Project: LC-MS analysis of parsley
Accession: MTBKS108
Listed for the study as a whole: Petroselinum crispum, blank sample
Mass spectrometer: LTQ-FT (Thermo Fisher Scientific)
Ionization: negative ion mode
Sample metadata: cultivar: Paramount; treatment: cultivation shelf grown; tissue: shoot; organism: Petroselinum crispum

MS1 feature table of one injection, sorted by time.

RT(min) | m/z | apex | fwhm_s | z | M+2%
20.09 | 191.0184 | 2.2e4 | 14 | - | -
20.12 | 538.0824 | 8.3e4 | 10 | 1 | -
20.12 | 811.1992 | 8.0e4 | 8 | 1 | -
20.12 | 529.1045 | 6.1e4 | 8 | 1 | -
20.12 | 797.2200 | 3.6e4 | 6 | 1 | -
20.12 | 1161.2140 | 2.5e4 | 6 | - | -
20.16 | 854.1285 | 1.1e5 | 8 | 1 | -
20.16 | 407.0465 | 9.9e4 | 6 | - | -
20.16 | 633.1152 | 3.7e4 | 8 | - | -
20.16 | 619.1358 | 3.4e4 | 8 | 1 | -
20.16 | 728.0853 | 2.6e4 | 10 | - | -
20.16 | 203.0195 | 2.2e4 | 10 | - | -
20.19 | 499.1303 | 3.6e4 | 11 | 1 | -
20.19 | 627.9847 | 3.3e4 | 11 | 1 | 21
20.19 | 487.1302 | 3.0e4 | 11 | - | -
20.22 | 421.0023 | 9.3e4 | 13 | 1 | 6
20.22 | 853.2097 | 2.8e4 | 13 | 1 | 11
20.22 | 613.0290 | 2.7e4 | 13 | 1 | -
20.22 | 435.9579 | 2.3e4 | 15 | 1 | -
20.26 | 533.1356 | 3.8e4 | 17 | 1 | -
20.30 | 295.1032 | 3.7e4 | 13 | 1 | -
20.37 | 253.0928 | 1.2e5 | 26 | - | -
20.41 | 283.1032 | 7.6e4 | 14 | 1 | -
20.49 | 661.1829 | 5.2e4 | 70 | 1 | -
20.69 | 469.1561 | 4.6e4 | 20 | 1 | -
20.73 | 473.1874 | 2.5e4 | 26 | 1 | -
20.87 | 544.2246 | 4.0e4 | 19 | 1 | -
20.91 | 254.0962 | 2.2e4 | 8 | - | -
20.94 | 767.2454 | 2.2e4 | 10 | 1 | -
20.97 | 725.2352 | 2.6e4 | 16 | 1 | -
20.97 | 253.0902 | 2.3e4 | 12 | - | -
21.04 | 514.1776 | 3.3e4 | 29 | 1 | -
21.07 | 591.2141 | 4.1e4 | 16 | 1 | -
21.07 | 964.8374 | 2.3e4 | 50 | - | -
21.10 | 595.1878 | 2.5e4 | 25 | - | -
21.14 | 387.1143 | 5.2e4 | 110 | 1 | -
21.14 | 843.1051 | 2.9e4 | 41 | - | -
21.14 | 647.2349 | 2.8e4 | 15 | 1 | -
21.14 | 561.2003 | 2.8e4 | 25 | - | -
21.14 | 562.9562 | 2.4e4 | 57 | - | -
21.14 | 614.7455 | 2.3e4 | 46 | - | -
21.14 | 517.7195 | 2.3e4 | 48 | - | -
21.17 | 336.1299 | 7.5e4 | 15 | 1 | -
21.17 | 612.6503 | 2.2e4 | 50 | - | -
21.21 | 352.1611 | 5.4e4 | 15 | 1 | -
21.21 | 313.1140 | 4.6e4 | 17 | 1 | -
21.21 | 531.1930 | 2.4e4 | 50 | 1 | -
21.21 | 750.2116 | 2.4e4 | 44 | - | -
21.25 | 727.2296 | 4.4e4 | 58 | 1 | 12
21.25 | 415.1456 | 3.1e4 | 64 | 1 | -
21.29 | 484.2037 | 4.0e4 | 21 | 1 | -
21.29 | 725.2718 | 3.4e4 | 52 | - | -
21.35 | 375.1062 | 6.1e4 | 68 | 1 | 38
21.38 | 402.1253 | 6.3e4 | 41 | 1 | -
21.38 | 429.1249 | 2.3e4 | 102 | - | -
21.42 | 471.1719 | 5.8e4 | 28 | 1 | -
21.46 | 473.1510 | 1.2e5 | 82 | 1 | 4
21.50 | 469.0964 | 4.6e4 | 90 | 1 | -
21.79 | 519.1388 | 2.8e4 | 46 | 1 | -
21.82 | 254.0963 | 2.4e4 | 32 | - | -
22.01 | 488.1701 | 2.2e4 | 43 | 1 | -
22.09 | 526.1778 | 4.0e4 | 51 | - | -
22.13 | 487.1667 | 1.1e5 | 46 | - | -
23.03 | 487.1666 | 8.9e4 | 14 | 1 | 2
23.07 | 369.1400 | 2.5e4 | 19 | 1 | -
23.66 | 785.2923 | 1.1e5 | 9 | 1 | 7
23.66 | 369.1401 | 1.1e5 | 14 | 1 | 2
23.66 | 503.1618 | 7.6e4 | 19 | 1 | 4
23.66 | 405.1169 | 2.4e4 | 21 | 1 | 35
23.66 | 549.1496 | 2.2e4 | 14 | 1 | -
23.70 | 503.1981 | 1.0e5 | 19 | 1 | 3
23.93 | 485.1510 | 2.8e4 | 32 | 1 | -
24.14 | 455.1403 | 2.9e4 | 27 | 1 | -
24.38 | 685.1824 | 7.7e4 | 26 | 1 | 6
24.46 | 645.1881 | 2.6e4 | 39 | - | -
24.62 | 409.1714 | 2.3e4 | 23 | 1 | -
24.70 | 647.2035 | 9.1e4 | 11 | 1 | 5
24.70 | 297.1190 | 5.1e4 | 11 | 1 | -
24.74 | 503.1981 | 2.1e4 | 9 | - | -
24.77 | 415.1456 | 9.6e4 | 12 | 1 | -
24.77 | 479.0911 | 2.8e4 | 21 | 1 | 12
24.81 | 605.2301 | 3.0e4 | 13 | 1 | -
24.81 | 387.0933 | 2.4e4 | 12 | - | -
24.84 | 487.1669 | 5.6e4 | 15 | 1 | -
24.84 | 469.0965 | 4.5e4 | 21 | - | -
24.84 | 457.1562 | 4.0e4 | 17 | 1 | -
24.84 | 755.2824 | 3.6e4 | 10 | 1 | -
24.87 | 375.1063 | 1.2e5 | 15 | 1 | 28
24.87 | 385.1391 | 4.6e4 | 13 | - | -
24.87 | 669.2251 | 4.2e4 | 17 | 1 | -
24.87 | 517.7207 | 4.1e4 | 9 | - | -
24.87 | 732.1770 | 3.8e4 | 15 | 1 | -
24.87 | 679.2666 | 3.4e4 | 13 | - | -
24.87 | 560.3261 | 3.0e4 | 15 | - | -
24.87 | 614.1598 | 2.9e4 | 7 | - | -
24.87 | 715.2433 | 2.7e4 | 15 | 1 | 44
24.87 | 947.8261 | 2.7e4 | 13 | 2 | -
24.87 | 690.9346 | 2.7e4 | 13 | - | -
24.87 | 385.1250 | 2.7e4 | 15 | 1 | -
24.87 | 563.1648 | 2.5e4 | 13 | - | -
24.87 | 518.8403 | 2.2e4 | 15 | - | -
24.87 | 552.7440 | 2.1e4 | 11 | - | -
24.90 | 1077.4100 | 1.0e5 | 9 | 2 | -
24.90 | 1247.4813 | 4.7e4 | 11 | 2 | -
24.90 | 843.1053 | 4.6e4 | 15 | - | -
24.90 | 614.7436 | 4.3e4 | 15 | - | -
24.90 | 562.9553 | 4.2e4 | 15 | - | -
24.90 | 964.8359 | 4.2e4 | 15 | - | -
24.90 | 612.6509 | 3.8e4 | 15 | - | -
24.90 | 962.2567 | 3.7e4 | 15 | - | -
24.90 | 967.4292 | 3.7e4 | 13 | - | -
24.90 | 519.2145 | 3.5e4 | 15 | 1 | -
24.90 | 959.6909 | 3.4e4 | 15 | - | -
24.90 | 750.2109 | 3.4e4 | 15 | - | -
24.90 | 516.9773 | 3.2e4 | 15 | - | -
24.90 | 429.1250 | 3.2e4 | 15 | - | -
24.90 | 562.0761 | 3.1e4 | 15 | - | -
24.90 | 561.1997 | 3.1e4 | 15 | - | -
24.90 | 1120.6286 | 3.0e4 | 15 | - | -
24.90 | 1124.1279 | 2.8e4 | 15 | - | -
24.90 | 677.0260 | 2.6e4 | 15 | - | -
24.90 | 675.7550 | 2.6e4 | 15 | - | -
24.90 | 481.1370 | 2.5e4 | 15 | - | -
24.90 | 747.0963 | 2.5e4 | 15 | - | -
24.90 | 1127.6500 | 2.5e4 | 15 | - | -
24.90 | 748.6505 | 2.4e4 | 15 | - | -
24.90 | 1122.3757 | 2.4e4 | 15 | - | -
24.90 | 673.2271 | 2.2e4 | 15 | - | -
24.90 | 1125.8864 | 2.2e4 | 13 | - | -
24.90 | 847.0733 | 2.1e4 | 15 | - | -
24.93 | 424.1461 | 2.7e4 | 15 | 1 | -
24.93 | 649.2558 | 2.3e4 | 17 | 1 | -
24.93 | 614.1705 | 2.2e4 | 17 | - | -
24.96 | 1001.3198 | 3.1e4 | 8 | - | -
24.99 | 545.2088 | 2.2e4 | 19 | 1 | -
25.03 | 295.1032 | 3.6e4 | 8 | - | -
25.09 | 421.1350 | 3.5e4 | 13 | 1 | -
25.20 | 737.2712 | 3.6e4 | 22 | 1 | 8
25.24 | 591.2138 | 7.1e4 | 35 | 1 | -
25.28 | 547.1880 | 3.2e4 | 22 | 1 | 6
25.36 | 693.2451 | 1.1e5 | 28 | 1 | 7
25.36 | 795.2770 | 3.9e4 | 18 | 1 | 6
25.36 | 531.1565 | 2.6e4 | 28 | 1 | -
25.74 | 297.1190 | 5.7e4 | 16 | 1 | -
25.74 | 562.1189 | 2.5e4 | 11 | 1 | -
25.90 | 309.1189 | 4.2e4 | 30 | - | -
25.94 | 385.1349 | 1.0e5 | 16 | 1 | 2
25.94 | 429.1611 | 3.4e4 | 14 | 1 | -
25.94 | 479.0909 | 2.3e4 | 14 | 1 | -
25.98 | 267.1084 | 5.9e4 | 7 | - | -
25.98 | 457.1561 | 3.7e4 | 16 | 1 | -
25.98 | 339.1296 | 3.4e4 | 14 | 1 | -
26.01 | 635.2403 | 4.4e4 | 13 | 1 | 6
26.08 | 591.2138 | 1.1e5 | 11 | 1 | -
26.12 | 671.2403 | 2.6e4 | 11 | 1 | -
26.15 | 421.1350 | 5.3e4 | 15 | 1 | -
26.15 | 693.2453 | 4.9e4 | 15 | 1 | 7
26.15 | 659.2763 | 3.6e4 | 26 | 1 | 8
26.23 | 761.3080 | 3.6e4 | 11 | 1 | -
26.23 | 795.2776 | 3.3e4 | 9 | 1 | -
26.23 | 268.1119 | 2.7e4 | 19 | 1 | -
26.34 | 441.1611 | 3.9e4 | 26 | 1 | -
26.34 | 517.2136 | 3.3e4 | 26 | 1 | -
26.49 | 327.1295 | 2.4e4 | 24 | - | -
26.52 | 309.1189 | 6.9e4 | 17 | 1 | 2
26.52 | 237.0439 | 3.3e4 | 11 | 1 | -
26.52 | 257.0797 | 2.2e4 | 8 | - | -
26.62 | 283.0684 | 2.1e4 | 13 | - | -
26.66 | 562.1188 | 6.9e4 | 15 | 1 | -
26.66 | 257.0798 | 4.4e4 | 13 | 1 | 31
26.66 | 478.0593 | 2.3e4 | 15 | 1 | -
26.70 | 348.0758 | 2.7e4 | 18 | 1 | -
26.70 | 541.2136 | 2.2e4 | 25 | 1 | -
26.74 | 324.1298 | 2.6e4 | 16 | 1 | -
26.74 | 367.0703 | 2.3e4 | 25 | 1 | -
26.77 | 311.1346 | 6.3e4 | 22 | 1 | -
26.81 | 553.1773 | 3.7e4 | 14 | 1 | -
26.89 | 421.1350 | 4.2e4 | 27 | 1 | -
26.96 | 461.1299 | 4.1e4 | 18 | 1 | -
26.96 | 535.1666 | 3.1e4 | 18 | 1 | -
26.96 | 407.1557 | 2.6e4 | 23 | 1 | -
27.00 | 441.1611 | 6.5e4 | 18 | 1 | 3
27.00 | 327.1295 | 6.5e4 | 14 | 1 | -
27.04 | 602.1253 | 4.2e4 | 14 | 1 | -
27.04 | 562.1189 | 3.7e4 | 16 | 1 | -
27.11 | 641.1473 | 3.2e4 | 13 | 1 | -
27.19 | 457.1561 | 4.4e4 | 42 | 1 | -
27.19 | 693.1910 | 2.4e4 | 11 | 1 | -
27.22 | 911.2884 | 9.7e4 | 16 | 1 | 11
27.22 | 447.1507 | 4.2e4 | 21 | 1 | -
27.22 | 903.2986 | 3.4e4 | 16 | 1 | -
27.22 | 589.1620 | 2.9e4 | 18 | 1 | -
27.26 | 411.1506 | 9.1e4 | 21 | 1 | 3
27.26 | 493.1560 | 6.5e4 | 21 | 1 | 4
27.26 | 625.1523 | 2.3e4 | 18 | 1 | 45
27.30 | 741.2451 | 3.1e4 | 16 | 1 | 10
27.34 | 657.2608 | 2.3e4 | 14 | 1 | -
27.38 | 677.2504 | 6.4e4 | 14 | 1 | 5
27.42 | 839.3033 | 2.7e4 | 25 | - | -
27.42 | 501.1825 | 2.1e4 | 16 | 1 | -
27.46 | 383.1556 | 3.8e4 | 18 | 1 | -
27.46 | 602.1255 | 3.0e4 | 11 | 1 | -
27.46 | 641.1473 | 2.3e4 | 11 | - | -
27.49 | 297.1190 | 4.7e4 | 33 | 1 | -
27.49 | 586.1303 | 2.2e4 | 21 | 1 | -
27.53 | 469.1198 | 7.8e4 | 18 | 1 | -
27.53 | 407.1557 | 4.0e4 | 11 | 1 | -
27.53 | 539.1980 | 3.4e4 | 14 | 1 | -
27.56 | 347.0984 | 2.7e4 | 29 | - | -
27.59 | 553.1774 | 3.5e4 | 18 | 1 | -
27.59 | 441.1612 | 2.3e4 | 21 | 1 | -
27.62 | 533.1909 | 6.1e4 | 14 | 1 | -
27.62 | 421.1351 | 4.4e4 | 14 | 1 | -
27.66 | 461.1300 | 4.9e4 | 10 | 1 | -
27.66 | 547.1705 | 4.0e4 | 14 | 1 | -
27.66 | 563.1032 | 3.5e4 | 12 | 1 | -
27.66 | 542.2454 | 2.4e4 | 16 | 1 | -
27.66 | 775.2878 | 2.3e4 | 12 | 1 | -
27.69 | 597.2037 | 8.1e4 | 12 | 1 | -
27.69 | 823.2716 | 5.9e4 | 16 | 1 | -
27.69 | 633.2614 | 3.2e4 | 14 | 1 | -
27.69 | 399.1419 | 2.9e4 | 14 | - | -
27.69 | 763.3236 | 2.5e4 | 13 | - | -
27.69 | 700.2666 | 2.5e4 | 17 | 1 | -
27.73 | 753.3034 | 1.1e5 | 15 | 1 | 10
27.73 | 825.3243 | 3.7e4 | 15 | 1 | -
27.73 | 777.2131 | 2.2e4 | 15 | 1 | -
27.76 | 614.1686 | 2.1e4 | 17 | - | -
27.80 | 789.2672 | 6.6e4 | 22 | 1 | 9
27.80 | 411.1509 | 6.1e4 | 13 | 1 | -
27.80 | 749.2357 | 4.2e4 | 11 | 1 | -
27.80 | 911.2887 | 3.6e4 | 9 | 1 | -
27.84 | 493.1562 | 1.1e5 | 13 | 1 | -
27.84 | 447.1509 | 6.0e4 | 13 | 1 | -
27.84 | 903.2992 | 2.6e4 | 9 | - | -
27.84 | 741.2457 | 2.5e4 | 9 | - | -
27.87 | 267.1086 | 7.9e4 | 27 | - | -
27.91 | 435.1145 | 4.9e4 | 16 | 1 | -
27.95 | 381.1765 | 2.7e4 | 11 | - | -
28.02 | 539.1980 | 3.6e4 | 13 | 1 | -
28.06 | 962.2547 | 3.6e4 | 18 | - | -
28.06 | 959.6860 | 3.3e4 | 18 | - | -
28.06 | 705.2823 | 2.8e4 | 18 | 1 | -
28.06 | 690.9606 | 2.1e4 | 15 | - | -
28.06 | 673.2255 | 2.1e4 | 20 | - | -
28.09 | 483.1123 | 4.3e4 | 43 | - | -
28.09 | 843.1052 | 4.2e4 | 20 | - | -
28.09 | 542.2457 | 3.9e4 | 12 | 1 | -
28.09 | 614.7456 | 3.8e4 | 18 | - | -
28.09 | 517.7196 | 3.7e4 | 18 | 2 | -
28.09 | 750.2115 | 3.5e4 | 18 | - | -
28.09 | 399.1425 | 3.5e4 | 16 | 1 | -
28.09 | 964.8374 | 3.5e4 | 18 | - | -
28.09 | 399.1576 | 3.5e4 | 16 | 1 | -
28.09 | 967.4340 | 3.3e4 | 18 | - | -
28.09 | 612.6503 | 3.2e4 | 18 | - | -
28.09 | 516.9749 | 3.2e4 | 18 | - | -
28.09 | 563.1032 | 3.1e4 | 12 | - | -
28.09 | 561.1994 | 3.0e4 | 41 | - | -
28.09 | 748.6492 | 2.9e4 | 16 | - | -
28.09 | 221.1032 | 2.8e4 | 9 | - | -
28.09 | 562.0761 | 2.8e4 | 18 | - | -
28.09 | 677.0289 | 2.7e4 | 18 | - | -
28.09 | 747.0934 | 2.5e4 | 18 | - | -
28.09 | 1124.1283 | 2.5e4 | 18 | - | -
28.09 | 399.1378 | 2.4e4 | 10 | 1 | -
28.09 | 614.1862 | 2.3e4 | 8 | - | -
28.09 | 675.7564 | 2.2e4 | 18 | - | -
28.12 | 389.1220 | 1.2e5 | 18 | 1 | 34
28.12 | 825.3239 | 8.3e4 | 18 | 1 | 12
28.12 | 809.3297 | 5.7e4 | 14 | 1 | -
28.12 | 562.9563 | 4.2e4 | 18 | - | -
28.12 | 823.2717 | 3.8e4 | 11 | 1 | -
28.12 | 1120.6243 | 3.1e4 | 18 | - | -
28.12 | 519.2151 | 2.9e4 | 18 | 1 | -
28.12 | 560.3239 | 2.7e4 | 18 | - | -
28.12 | 542.2093 | 2.7e4 | 14 | 1 | -
28.12 | 1127.6543 | 2.5e4 | 18 | - | -
28.12 | 481.1361 | 2.5e4 | 18 | - | -
28.12 | 1122.3739 | 2.5e4 | 20 | - | -
28.12 | 518.8403 | 2.3e4 | 18 | - | -
28.12 | 847.0785 | 2.2e4 | 18 | - | -
28.12 | 610.5693 | 2.1e4 | 18 | - | -
28.14 | 760.2090 | 3.9e4 | 16 | 1 | -
28.14 | 485.1876 | 3.7e4 | 22 | 1 | -
28.14 | 547.1705 | 3.6e4 | 11 | 1 | -
28.14 | 469.1199 | 2.6e4 | 13 | 1 | -
28.14 | 743.2744 | 2.2e4 | 16 | - | -
28.18 | 553.1776 | 4.6e4 | 11 | - | -
28.18 | 691.2663 | 4.5e4 | 15 | 1 | -
28.18 | 597.2038 | 3.6e4 | 13 | 1 | -
28.18 | 587.1829 | 2.6e4 | 20 | - | -
28.18 | 614.1775 | 2.2e4 | 22 | - | -
28.21 | 577.2177 | 2.5e4 | 11 | - | -
28.21 | 700.2665 | 2.3e4 | 14 | 1 | -
28.21 | 443.1768 | 2.2e4 | 15 | - | -
28.32 | 347.0983 | 7.3e4 | 13 | 1 | -
28.35 | 391.1608 | 7.1e4 | 13 | 1 | -
28.35 | 409.1350 | 3.5e4 | 15 | 1 | -
28.39 | 435.1143 | 4.4e4 | 15 | 1 | -
28.46 | 455.1770 | 3.6e4 | 13 | 1 | -
28.46 | 407.1558 | 3.0e4 | 15 | 1 | -
28.49 | 361.1142 | 4.7e4 | 21 | - | -
28.49 | 455.1407 | 3.9e4 | 16 | 1 | -
28.49 | 479.1410 | 3.2e4 | 16 | 1 | -
28.53 | 295.1034 | 6.0e4 | 7 | - | -
28.53 | 339.0933 | 5.8e4 | 9 | - | -
28.53 | 749.2365 | 5.0e4 | 14 | 1 | 35
28.53 | 427.1095 | 4.1e4 | 9 | - | -
28.53 | 345.0829 | 3.0e4 | 19 | 1 | -
28.57 | 761.3099 | 2.3e4 | 12 | 1 | -
28.61 | 674.2526 | 1.1e5 | 14 | 1 | 6
28.61 | 629.2673 | 5.4e4 | 14 | 1 | -
28.61 | 609.1659 | 3.6e4 | 19 | 1 | -
28.61 | 611.1420 | 2.9e4 | 14 | 1 | -
28.61 | 380.1565 | 2.8e4 | 16 | 1 | -
28.61 | 659.2780 | 2.7e4 | 14 | 1 | -
28.61 | 617.2307 | 2.4e4 | 14 | 1 | -
28.65 | 295.1037 | 1.2e5 | 14 | 1 | -
28.65 | 625.1398 | 1.1e5 | 19 | 1 | 6
28.65 | 919.2369 | 6.3e4 | 14 | 1 | -
28.65 | 631.2104 | 5.9e4 | 17 | 1 | -
28.65 | 267.1086 | 5.8e4 | 63 | 1 | -
28.65 | 356.0838 | 4.2e4 | 21 | 1 | -
28.65 | 935.1996 | 3.8e4 | 14 | 1 | 18
28.65 | 640.0954 | 3.6e4 | 19 | 1 | -
28.65 | 117.4385 | 3.1e4 | 9 | - | -
28.65 | 635.2051 | 2.8e4 | 21 | 1 | 21
28.65 | 207.0874 | 2.7e4 | 14 | - | -
28.65 | 743.2626 | 2.7e4 | 28 | 1 | -
28.69 | 427.1099 | 4.4e4 | 14 | 1 | -
28.69 | 749.2740 | 3.9e4 | 14 | 1 | 8
28.69 | 475.1675 | 2.7e4 | 23 | - | -
28.69 | 501.1831 | 2.7e4 | 46 | - | -
28.73 | 765.2685 | 1.1e5 | 12 | 1 | -
28.73 | 471.1724 | 6.1e4 | 14 | 1 | -
28.73 | 703.2317 | 4.8e4 | 12 | 1 | -
28.73 | 639.2153 | 3.0e4 | 12 | 1 | -
28.81 | 655.2456 | 1.2e5 | 14 | 1 | -
28.81 | 768.1647 | 6.8e4 | 18 | 1 | 11
28.85 | 407.1560 | 3.8e4 | 14 | 1 | -
28.85 | 429.1614 | 2.7e4 | 11 | - | -
28.92 | 380.1562 | 4.1e4 | 9 | 1 | -
28.96 | 405.1404 | 8.8e4 | 45 | - | -
28.96 | 309.1191 | 2.4e4 | 15 | - | -
28.96 | 559.2250 | 2.4e4 | 25 | - | -
29.03 | 603.2145 | 1.1e5 | 13 | 1 | 4
29.03 | 361.1141 | 9.6e4 | 13 | 1 | -
29.03 | 345.0828 | 4.1e4 | 16 | 1 | -
29.03 | 589.2353 | 3.7e4 | 18 | 1 | -
29.03 | 629.2670 | 3.5e4 | 18 | 1 | -
29.03 | 625.2355 | 3.1e4 | 13 | 1 | -
29.07 | 785.2732 | 7.2e4 | 13 | 1 | 8
29.07 | 625.1393 | 6.8e4 | 16 | 1 | 4
29.07 | 573.2044 | 4.8e4 | 13 | 1 | -
29.07 | 601.1992 | 2.1e4 | 16 | 1 | -
29.07 | 749.2734 | 2.1e4 | 13 | 1 | -
29.10 | 339.0934 | 6.0e4 | 16 | 1 | -
29.10 | 789.3047 | 5.9e4 | 16 | 1 | -
29.10 | 679.2131 | 3.1e4 | 15 | 1 | -
29.10 | 676.1964 | 3.0e4 | 11 | 1 | -
29.10 | 640.0949 | 2.7e4 | 13 | - | -
29.10 | 935.1990 | 2.5e4 | 9 | 1 | -
29.10 | 919.2365 | 2.3e4 | 16 | 1 | -
29.14 | 405.1404 | 9.0e4 | 11 | 1 | -
29.14 | 600.2147 | 8.5e4 | 15 | 1 | -
29.14 | 724.2311 | 4.1e4 | 13 | 1 | -
29.14 | 479.1412 | 3.8e4 | 13 | 1 | -
29.14 | 382.1006 | 2.7e4 | 13 | - | -
29.14 | 587.1700 | 2.7e4 | 27 | 1 | -
29.18 | 353.1453 | 5.1e4 | 17 | 1 | -
29.18 | 697.2933 | 4.0e4 | 11 | 1 | -
29.36 | 351.1295 | 7.1e4 | 18 | - | -
29.40 | 455.1769 | 3.0e4 | 14 | - | -
29.48 | 537.1824 | 5.9e4 | 14 | 1 | -
29.48 | 715.3028 | 3.7e4 | 19 | 1 | 30
29.52 | 399.1427 | 2.8e4 | 14 | 1 | 32
29.56 | 497.1876 | 5.6e4 | 16 | 1 | -
29.56 | 363.1659 | 4.6e4 | 16 | 1 | -
29.56 | 426.1616 | 4.5e4 | 16 | 1 | -
29.56 | 763.3156 | 2.2e4 | 12 | 1 | 31
29.60 | 582.2766 | 1.2e5 | 14 | 1 | 4
29.60 | 643.2818 | 3.9e4 | 16 | 1 | -
29.67 | 795.2926 | 3.5e4 | 13 | 1 | -
29.74 | 253.0929 | 7.3e4 | 13 | - | -
29.74 | 565.1410 | 6.0e4 | 15 | 1 | -
29.74 | 494.1151 | 3.2e4 | 15 | - | -
29.78 | 863.2460 | 9.5e4 | 11 | 1 | 13
29.78 | 650.2298 | 9.1e4 | 19 | 1 | 5
29.78 | 783.2559 | 2.3e4 | 17 | 1 | -
29.78 | 467.0961 | 2.2e4 | 15 | - | -
29.82 | 741.2450 | 1.2e5 | 15 | 1 | 7
29.85 | 389.1453 | 2.3e4 | 15 | 1 | -
29.88 | 528.2298 | 3.0e4 | 15 | 1 | -
29.88 | 589.2349 | 2.2e4 | 12 | 1 | -
29.92 | 498.2193 | 2.3e4 | 14 | 1 | -
29.95 | 509.1874 | 9.5e4 | 14 | 1 | -
29.95 | 279.1085 | 5.2e4 | 34 | 1 | -
29.95 | 421.0445 | 3.4e4 | 21 | 1 | -
29.95 | 218.1035 | 2.9e4 | 10 | 1 | -
